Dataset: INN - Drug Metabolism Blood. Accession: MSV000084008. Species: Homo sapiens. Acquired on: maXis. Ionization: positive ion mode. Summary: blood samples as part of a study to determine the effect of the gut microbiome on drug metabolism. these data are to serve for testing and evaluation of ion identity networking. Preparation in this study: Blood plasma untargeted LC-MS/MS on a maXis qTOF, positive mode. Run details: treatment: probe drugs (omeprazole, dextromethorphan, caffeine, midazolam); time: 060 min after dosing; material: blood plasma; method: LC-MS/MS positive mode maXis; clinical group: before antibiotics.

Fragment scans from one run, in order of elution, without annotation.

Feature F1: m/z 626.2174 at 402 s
624.643 42
624.459 42
624.040 274
623.458 99
623.383 43
623.032 999
622.022 126
567.450 38
478.990 56
448.114 41
447.967 38
445.112 54
372.108 75
371.100 124
357.069 46
355.069 109
343.223 189
331.106 36

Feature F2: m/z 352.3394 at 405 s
352.342 678
331.324 163
331.218 122
330.329 155
329.323 999
329.092 93
301.288 84
295.091 142
229.083 103
227.263 101
217.211 117
216.107 87
203.023 106
196.211 95
184.888 84
147.119 93
141.110 84
91.062 142

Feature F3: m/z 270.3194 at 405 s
270.317 999
254.248 62
235.205 67
229.102 85
225.258 93
189.088 77
187.980 75
186.224 284
138.103 88

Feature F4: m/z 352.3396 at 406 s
352.340 773
347.306 53
331.329 124
330.327 336
329.324 999
329.235 54
311.310 147
273.258 79
203.183 71
175.033 50
161.136 133
143.123 50
127.094 93
119.089 67
113.136 63
101.079 90
99.065 50
77.047 54

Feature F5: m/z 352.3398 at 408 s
352.340 558
350.281 96
330.328 207
329.323 999
327.310 67
287.274 117
221.191 67
218.202 76
203.176 108
158.963 89
151.117 87
141.054 64
127.092 76
125.135 74
114.091 66
111.114 62
105.074 62
75.028 299

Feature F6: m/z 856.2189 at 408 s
853.787 560
617.386 635
456.997 515
451.118 515
430.083 772
373.097 999
372.115 817
357.142 620
357.038 787
356.070 545
335.369 560
268.963 575
266.998 620
239.070 545
225.044 545
224.059 605
151.046 530
122.937 515

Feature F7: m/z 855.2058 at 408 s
855.206 999
853.246 27
520.143 33
447.113 58
446.118 59
445.127 53
431.092 35
430.093 45
373.099 160
372.100 113
371.102 147
357.070 87
356.064 39
355.068 113
299.061 61
297.085 48
223.064 53
167.052 24

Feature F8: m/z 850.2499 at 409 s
447.119 128
446.119 143
445.119 328
430.089 143
429.088 288
373.100 234
372.102 400
371.103 858
359.026 277
357.067 223
356.072 379
355.069 999
341.018 161
299.061 194
297.081 145
285.008 133
281.048 185
223.063 238

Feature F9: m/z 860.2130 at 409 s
860.207 111
858.204 539
857.204 999
856.210 463

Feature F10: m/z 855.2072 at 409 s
855.206 999
447.117 63
446.123 62
445.124 43
430.090 34
429.090 30
374.101 24
373.100 92
372.102 82
371.103 87
358.069 23
357.069 79
356.067 47
355.069 85
301.059 24
300.063 29
299.067 28
223.065 51

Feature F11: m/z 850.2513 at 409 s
503.105 128
447.115 122
446.120 161
445.123 352
429.088 275
373.096 169
372.102 270
371.103 885
359.027 192
357.072 231
356.072 388
355.070 999
341.020 112
299.063 340
297.083 131
285.011 117
281.050 196
223.063 223

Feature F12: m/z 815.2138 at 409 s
588.471 101
416.052 127
415.036 389
359.028 155
357.066 164
356.075 326
355.070 999
355.000 101
344.974 166
342.023 127
301.056 168
299.060 393
286.006 116
282.060 302
266.994 212
239.090 234
225.044 129
221.082 157

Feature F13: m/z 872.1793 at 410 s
872.180 999
869.358 114
718.516 89
704.657 101
685.586 89
663.462 101
541.117 89
493.385 101
490.658 86
451.889 101
364.800 105
360.775 98
332.999 92
309.997 111
296.234 123
267.130 187
258.827 89
254.872 101

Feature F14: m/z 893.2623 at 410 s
817.203 155
447.123 101
445.115 294
430.092 108
429.089 319
415.053 120
373.082 101
372.098 114
371.101 494
359.024 139
356.073 294
355.071 999
341.021 176
300.059 132
299.065 219
297.085 134
239.096 306
207.033 132

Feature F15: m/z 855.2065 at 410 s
855.205 999
447.123 37
446.119 40
445.122 40
431.092 35
374.101 30
373.099 70
372.101 84
371.101 102
359.029 34
357.065 74
356.070 90
355.072 111
300.064 34
299.063 49
285.009 31
281.051 32
223.062 60

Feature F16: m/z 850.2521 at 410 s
503.111 90
446.122 146
445.123 293
430.087 106
429.090 239
373.097 137
372.103 231
371.102 759
359.025 270
357.070 191
356.070 238
355.069 999
341.016 91
299.060 286
297.083 127
281.051 172
225.044 128
223.065 234

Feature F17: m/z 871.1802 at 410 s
871.183 999
869.457 75
867.429 79
845.079 71
829.036 63
827.012 61
750.011 59
698.977 59
667.049 57
664.319 77
636.751 69
616.130 83
577.416 59
571.102 57
367.943 61
272.964 61
266.999 57
82.948 57

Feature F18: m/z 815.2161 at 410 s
430.095 120
429.087 119
400.982 89
373.087 88
369.120 74
358.064 125
357.072 152
356.072 134
355.070 999
342.017 131
300.061 114
299.063 412
285.007 86
281.047 94
267.994 76
239.097 268
167.062 104
149.050 83

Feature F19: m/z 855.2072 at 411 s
855.207 999
447.121 69
446.121 46
445.123 48
431.089 46
430.096 43
429.089 37
373.096 118
372.102 122
371.101 129
358.071 38
357.066 71
356.066 83
355.073 102
299.063 34
298.082 39
297.081 41
223.064 43

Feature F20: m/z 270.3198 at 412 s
270.318 999
261.046 86
248.133 131
186.223 112
135.009 70
101.074 82
82.947 56
80.952 75

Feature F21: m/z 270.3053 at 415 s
268.261 328
266.998 356
254.256 999
254.072 260
242.254 575
189.109 438
186.222 616
183.197 383
80.950 369

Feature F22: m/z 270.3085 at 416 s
186.219 999
108.992 518
80.951 380

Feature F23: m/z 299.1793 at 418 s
297.293 769
253.176 403
241.117 653
227.033 538
186.225 557
186.166 615
184.887 384
181.829 480
174.988 365
158.192 596
133.977 999
129.994 999
90.979 461

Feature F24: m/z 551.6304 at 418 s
551.632 999
549.430 94
512.365 71
495.811 84
466.378 75
415.868 82
397.189 91
385.085 96
309.127 80
305.089 91
298.343 100
293.131 80
254.820 146
239.060 73
175.034 146
170.967 91
90.976 114
80.948 121

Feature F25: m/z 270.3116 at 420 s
230.939 682
227.898 585
186.218 999
172.987 950
124.088 682

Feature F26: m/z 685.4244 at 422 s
685.433 999
647.000 56
624.393 70
617.006 60
585.856 59
578.727 60
496.255 57
361.793 54
352.903 48
342.870 51
324.265 62
323.880 59
286.984 54
284.918 62
226.956 49
216.912 52
202.012 43
101.074 51

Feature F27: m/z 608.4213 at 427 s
608.422 999
605.521 98
605.435 133
605.394 82
553.394 94
446.925 96
376.895 80
348.951 80
346.858 105
300.122 89
286.834 82
265.961 78
219.137 80
202.854 87
146.999 75
136.049 78
127.043 107
80.950 98

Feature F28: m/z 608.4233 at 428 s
608.425 999
606.501 129
606.385 92
606.259 110
605.439 226
588.459 86
475.024 105
473.180 86
355.072 81
352.064 86
341.309 89
322.147 108
311.295 89
224.029 92
221.043 116
216.927 180
125.081 78
80.950 159

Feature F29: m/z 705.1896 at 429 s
705.190 999
701.404 85
671.367 111
665.000 106
645.366 104
639.223 98
592.125 85
572.929 83
535.739 104
418.865 85
373.102 202
371.107 98
366.777 85
343.925 91
302.824 101
237.042 88
216.107 106
198.865 104

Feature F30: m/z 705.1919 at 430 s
705.191 999
701.571 71
646.375 111
610.667 69
578.832 75
447.120 69
443.083 77
374.062 67
373.106 81
372.118 79
300.055 85
290.863 81
254.820 69
248.993 69
225.081 97
216.929 97
178.985 67
123.028 73

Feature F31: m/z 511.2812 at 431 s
509.455 142
488.808 111
425.081 118
394.143 102
382.186 96
318.783 111
305.993 105
284.908 99
280.892 121
276.808 142
264.869 102
255.253 102
216.925 257
196.869 114
160.950 152
142.940 999
131.936 102
80.951 133

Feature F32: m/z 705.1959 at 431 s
703.560 343
703.441 515
638.336 363
570.370 414
569.375 737
531.511 343
528.892 464
522.859 353
416.000 343
412.878 394
403.855 434
370.078 464
362.024 363
310.885 525
283.014 535
266.996 373
191.901 343
80.950 999

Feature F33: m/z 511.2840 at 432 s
511.283 184
509.588 132
450.991 89
381.324 73
372.875 73
354.827 75
325.860 116
321.150 89
259.245 83
248.011 67
244.849 89
232.095 73
226.951 77
160.948 116
144.939 109
142.938 999
124.044 142
82.947 71

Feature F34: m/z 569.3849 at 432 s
569.381 166
566.598 106
378.799 116
329.156 103
329.077 100
310.327 186
286.032 113
284.919 96
283.301 139
282.276 100
267.209 133
250.916 123
226.944 93
212.837 116
200.898 222
194.981 113
172.979 120
164.921 999

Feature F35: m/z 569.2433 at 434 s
566.637 85
566.470 85
507.998 115
506.903 107
457.811 88
355.217 93
343.215 99
317.176 117
311.315 104
202.901 104
200.894 208
196.991 96
181.158 117
178.056 101
172.981 93
164.921 999
90.977 170
87.047 93

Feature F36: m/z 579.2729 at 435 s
577.479 136
576.995 86
554.928 95
539.382 92
537.304 83
521.033 145
517.360 103
408.914 124
290.721 83
277.094 124
277.063 83
269.912 89
218.901 83
190.891 89
164.922 999
160.944 118
142.938 204
107.965 118

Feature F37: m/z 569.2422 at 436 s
567.250 93
566.614 88
566.248 112
527.307 138
511.297 65
509.236 88
407.794 78
374.928 73
277.093 99
216.927 130
201.015 91
200.899 125
182.930 130
173.030 86
166.917 122
164.923 999
117.963 73
90.978 70

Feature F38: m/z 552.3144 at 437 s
550.630 999
513.293 39
512.297 67
511.279 122
480.186 37
368.799 32
298.346 53
142.939 400

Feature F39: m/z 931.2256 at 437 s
931.232 808
929.227 999
929.114 135
754.161 111
668.226 98
430.096 93
400.828 87
400.144 95
372.103 85
358.076 132
357.065 95
356.068 209
301.055 106
286.997 101
241.101 90
206.899 93
164.921 132
158.967 85

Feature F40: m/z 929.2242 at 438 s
929.225 999
927.290 56
926.264 61
446.132 138
431.085 64
430.092 76
429.090 48
374.110 53
373.103 110
372.106 92
371.103 100
360.022 55
357.066 66
356.066 69
355.069 128
343.019 69
285.010 64
223.069 48

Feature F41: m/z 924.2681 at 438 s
519.147 124
503.110 123
447.114 171
446.122 120
445.119 140
430.088 231
429.083 263
373.097 214
372.103 118
371.101 847
361.024 110
359.028 238
356.068 278
355.071 999
341.014 123
299.062 136
281.054 130
223.066 197

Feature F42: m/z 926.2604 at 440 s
519.141 225
446.127 204
445.121 252
429.090 302
373.095 229
372.102 400
371.104 749
360.024 238
359.026 425
356.067 334
355.070 999
341.019 232
299.058 375
285.013 223
281.048 355
266.999 271
225.057 213
223.060 209

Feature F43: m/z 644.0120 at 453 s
644.013 999
641.835 55
640.469 57
591.202 60
574.509 57
562.272 55
531.007 58
498.566 62
470.911 57
425.274 50
397.799 50
336.886 47
319.870 55
301.022 48
275.887 63
232.929 53
188.919 145
83.022 58

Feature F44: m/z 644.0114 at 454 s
644.013 999
630.238 98
624.993 89
579.749 86
570.166 95
570.095 74
549.157 95
546.695 110
529.194 107
512.780 143
509.083 89
396.732 110
393.650 104
245.862 80
234.948 110
230.893 158
214.841 80
140.070 98

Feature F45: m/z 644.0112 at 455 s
644.015 999
635.910 133
584.906 85
582.233 64
577.698 57
566.212 69
498.594 104
474.749 109
471.160 76
432.842 114
421.699 83
406.781 66
368.821 59
246.124 66
206.935 71
161.978 80
113.966 88
84.048 102
